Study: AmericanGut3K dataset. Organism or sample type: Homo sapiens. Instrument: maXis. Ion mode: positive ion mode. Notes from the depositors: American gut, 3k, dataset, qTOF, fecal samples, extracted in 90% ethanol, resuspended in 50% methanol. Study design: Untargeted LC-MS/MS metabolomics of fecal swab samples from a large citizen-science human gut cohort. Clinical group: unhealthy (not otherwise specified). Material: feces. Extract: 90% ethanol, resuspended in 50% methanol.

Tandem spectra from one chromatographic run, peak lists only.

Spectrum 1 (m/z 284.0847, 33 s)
152.0572 ... 100%
132.1011 ... 11%
135.0307 ... 10%
153.0404 ... 8%
153.0607 ... 6%
86.0969 ... 5%
167.0806 ... 4%
219.1055 ... 4%
224.9833 ... 3%
162.0583 ... 3%
211.0943 ... 3%
282.1478 ... 3%
109.0990 ... 3%
216.9354 ... 3%
120.0816 ... 2%
182.0468 ... 2%
183.1137 ... 2%
268.1177 ... 2%
277.0050 ... 2%
75.0456 ... 2%
118.0865 ... 2%
181.0526 ... 2%
204.0529 ... 2%
125.1291 ... 2%
159.1121 ... 2%
260.0196 ... 2%
183.0345 ... 2%
207.0105 ... 2%

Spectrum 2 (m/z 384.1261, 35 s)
323.1072 ... 100%
367.0986 ... 22%
160.0435 ... 20%
189.0724 ... 15%
183.0561 ... 14%
295.1214 ... 13%
384.1266 ... 10%
163.0873 ... 10%
137.0816 ... 10%
187.0538 ... 10%
340.1310 ... 10%
340.8543 ... 9%
191.0796 ... 9%
189.0404 ... 9%
321.1783 ... 8%
165.0410 ... 8%
357.2843 ... 8%
164.0269 ... 7%
254.0767 ... 7%
127.0170 ... 7%
190.0328 ... 7%
141.0356 ... 7%
247.1326 ... 7%
278.0894 ... 7%
153.0059 ... 6%
183.1754 ... 6%
206.0450 ... 6%
255.0223 ... 6%

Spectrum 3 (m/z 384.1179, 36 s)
323.1058 ... 100%
367.0935 ... 65%
160.0432 ... 39%
189.0695 ... 31%
324.1112 ... 25%
384.1191 ... 11%
153.0425 ... 9%
229.0682 ... 9%
133.0306 ... 9%
325.0935 ... 8%
314.0068 ... 8%
135.0440 ... 7%
273.0495 ... 7%
183.0576 ... 7%
365.0551 ... 6%
225.0680 ... 6%
369.0943 ... 6%
362.3258 ... 6%
355.1753 ... 5%
191.0604 ... 5%
208.0437 ... 5%
351.0040 ... 5%
113.0315 ... 5%
168.0478 ... 5%
180.0696 ... 5%
259.0858 ... 5%
321.0905 ... 5%
179.0558 ... 5%

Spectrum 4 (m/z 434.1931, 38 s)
434.1895 ... 100%
169.0947 ... 15%
392.1743 ... 14%
315.2021 ... 11%
214.0622 ... 10%
348.0065 ... 10%
284.2683 ... 10%
301.1671 ... 10%
393.1859 ... 9%
84.0786 ... 9%
144.9909 ... 9%
326.2221 ... 9%
416.1765 ... 9%
329.9761 ... 8%
382.9250 ... 8%
218.1012 ... 8%
272.0942 ... 8%
201.0733 ... 8%
204.0849 ... 8%
275.0541 ... 8%
407.0958 ... 8%
420.8864 ... 8%
230.1297 ... 7%
390.9558 ... 7%
184.0607 ... 7%
258.0106 ... 7%
327.0205 ... 7%
207.0193 ... 6%

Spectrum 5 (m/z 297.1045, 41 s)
297.1017 ... 100%
122.0703 ... 37%
219.0645 ... 14%
232.0507 ... 14%
148.0441 ... 10%
295.0627 ... 8%
177.1040 ... 8%
152.0533 ... 8%
180.0628 ... 8%
203.1318 ... 7%
234.1361 ... 7%
200.9226 ... 7%
185.0456 ... 6%
233.1418 ... 6%
214.0677 ... 5%
245.9868 ... 5%
186.1041 ... 5%
191.0895 ... 5%

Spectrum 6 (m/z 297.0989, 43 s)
297.1019 ... 100%
122.0701 ... 38%
192.0677 ... 9%
279.2298 ... 8%
185.1541 ... 7%
140.0307 ... 7%
123.0792 ... 7%
150.0545 ... 7%
182.0611 ... 7%
156.0711 ... 7%
81.0423 ... 6%
163.0937 ... 6%
215.0262 ... 6%
118.0330 ... 6%
252.0242 ... 6%
186.0661 ... 5%
272.0280 ... 5%
273.0244 ... 5%
147.0881 ... 5%
164.0653 ... 5%
191.0079 ... 5%
152.0532 ... 4%
257.2474 ... 4%
203.1289 ... 4%
220.0860 ... 4%
113.0737 ... 4%

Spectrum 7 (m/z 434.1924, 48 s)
434.1908 ... 100%
169.0991 ... 14%
201.0694 ... 12%
241.9852 ... 9%
159.0602 ... 8%
325.1167 ... 8%
165.1069 ... 6%
255.2259 ... 6%
261.1339 ... 6%
217.1163 ... 6%
214.0223 ... 5%
258.1956 ... 5%
153.1039 ... 5%
168.1163 ... 5%
247.8549 ... 5%
367.0861 ... 5%
375.1594 ... 5%
127.0873 ... 5%
197.0062 ... 5%
304.1165 ... 5%
305.9878 ... 5%
260.9814 ... 4%
318.0719 ... 4%
432.1349 ... 4%
176.0804 ... 4%
225.0037 ... 4%
278.1008 ... 4%
292.0506 ... 4%

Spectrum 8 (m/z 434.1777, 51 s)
169.0949 ... 100%
183.1120 ... 78%
159.0488 ... 63%
304.0984 ... 60%
253.0364 ... 52%
323.1547 ... 50%
348.1282 ... 48%
393.0219 ... 47%
240.1728 ... 45%
283.2612 ... 45%
347.0965 ... 45%
257.1877 ... 43%
112.1141 ... 42%
201.0663 ... 42%
304.0337 ... 42%
339.2036 ... 42%
267.0977 ... 40%
146.0212 ... 38%
251.0655 ... 38%
318.1198 ... 38%
265.1260 ... 37%
281.1462 ... 35%
316.0699 ... 35%
358.2207 ... 33%
416.1728 ... 33%
417.1646 ... 28%
374.1673 ... 27%

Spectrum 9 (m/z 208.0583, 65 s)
146.0600 ... 100%
190.0505 ... 15%
128.0481 ... 8%
148.0383 ... 7%
91.0526 ... 4%
163.1002 ... 4%
89.0595 ... 4%
85.0090 ... 4%
165.0686 ... 3%
175.0958 ... 3%
186.0743 ... 3%
103.0396 ... 3%
156.0178 ... 3%
147.0626 ... 3%
163.0277 ... 3%
175.9421 ... 3%
184.9696 ... 3%

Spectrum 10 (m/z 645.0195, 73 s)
645.0107 ... 100%
433.0607 ... 75%
412.0666 ... 69%
332.9417 ... 65%
170.0080 ... 59%
622.0248 ... 59%
472.4324 ... 57%
256.0381 ... 55%
436.9897 ... 53%
269.0149 ... 47%
499.1222 ... 47%
471.9562 ... 45%
484.0079 ... 45%
564.9231 ... 45%
339.0795 ... 43%
443.0456 ... 43%
457.9201 ... 41%
497.4887 ... 41%
293.0529 ... 37%
405.0232 ... 37%
364.8976 ... 35%
436.7943 ... 35%
606.2155 ... 31%

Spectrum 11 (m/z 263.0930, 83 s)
263.0960 ... 100%
232.0717 ... 14%
120.0730 ... 9%
245.2262 ... 8%
222.0710 ... 7%
191.0231 ... 7%
261.1307 ... 7%
173.0813 ... 6%
179.0523 ... 6%
199.0981 ... 6%
191.0529 ... 5%

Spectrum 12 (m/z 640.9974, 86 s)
389.9282 ... 100%
623.0563 ... 80%
552.3929 ... 74%
602.0276 ... 70%
639.3219 ... 63%
337.1140 ... 54%
221.0355 ... 43%
537.0354 ... 43%
381.8576 ... 41%
479.9811 ... 39%
492.9935 ... 39%
562.0107 ... 37%
622.0213 ... 37%
264.8569 ... 35%
453.1011 ... 35%
509.8995 ... 35%
